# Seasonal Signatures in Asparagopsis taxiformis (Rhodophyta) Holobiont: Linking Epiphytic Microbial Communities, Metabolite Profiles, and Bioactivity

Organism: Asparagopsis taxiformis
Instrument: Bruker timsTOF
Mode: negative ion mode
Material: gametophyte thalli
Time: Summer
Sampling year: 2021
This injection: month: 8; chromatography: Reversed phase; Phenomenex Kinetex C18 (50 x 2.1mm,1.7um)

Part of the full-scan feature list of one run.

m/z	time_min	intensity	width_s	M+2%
453.2702	14.46	3.3e3	25	-
240.0788	14.46	2.1e3	59	-
468.2324	14.46	1.3e3	13	-
687.5774	14.47	5.7e3	24	21
533.3511	14.47	4.1e3	36	-
371.3161	14.47	1.7e3	8	-
365.2182	14.47	1.6e3	27	-
641.5723	14.49	6.8e3	35	-
213.1861	14.49	3.0e3	8	-
343.2673	14.49	2.9e3	37	-
170.8449	14.49	1.5e3	30	-
666.2386	14.49	1.1e3	15	-
375.2932	14.51	4.2e3	28	-
312.2907	14.51	3.9e3	34	-
447.2361	14.51	1.9e3	27	-
469.2370	14.51	1.7e3	37	-
469.4043	14.51	1.6e3	22	-
405.2855	14.51	1.5e3	17	-
677.2753	14.51	1.5e3	20	-
465.3078	14.51	1.4e3	4	-
411.2567	14.51	1.2e3	15	-
454.2727	14.51	1.1e3	8	-
474.3870	14.53	6.8e3	30	-
330.2907	14.53	6.4e3	39	-
479.3231	14.53	3.2e3	14	-
703.5956	14.53	2.5e3	32	-
105.0194	14.53	2.2e3	13	-
687.3107	14.53	1.9e3	22	-
285.2630	14.53	1.6e3	21	-
701.3263	14.54	3.3e3	28	-
719.3169	14.54	1.8e3	32	-
617.4818	14.54	1.7e3	24	-
345.2823	14.54	1.5e3	21	-
297.2433	14.54	1.4e3	4	-
512.3610	14.56	2.7e3	29	-
423.0268	14.56	2.1e3	23	-
376.2963	14.56	1.1e3	15	-
676.2719	14.58	4.1e3	31	-
471.2233	14.58	1.4e3	14	-
718.3140	14.59	5.3e3	39	-
516.2873	14.59	2.2e3	31	-
686.3076	14.61	5.7e3	26	-
446.2410	14.61	3.3e3	35	-
525.2106	14.61	2.6e3	24	-
680.3174	14.61	1.8e3	23	-
239.2018	14.63	3.2e3	8	-
465.2237	14.63	2.3e3	41	-
237.9158	14.63	1.8e3	14	-
369.3006	14.63	1.6e3	5	-
681.5485	14.63	1.3e3	24	-
238.9120	14.65	4.7e3	20	-
527.2050	14.67	1.5e3	21	-
241.0747	14.67	1.2e3	14	-
176.9492	14.70	1.8e3	19	-
188.9053	14.70	1.5e3	49	-
443.1412	14.72	3.2e3	8	-
178.9449	14.74	1.9e3	15	-
156.9549	14.76	1.3e3	14	-
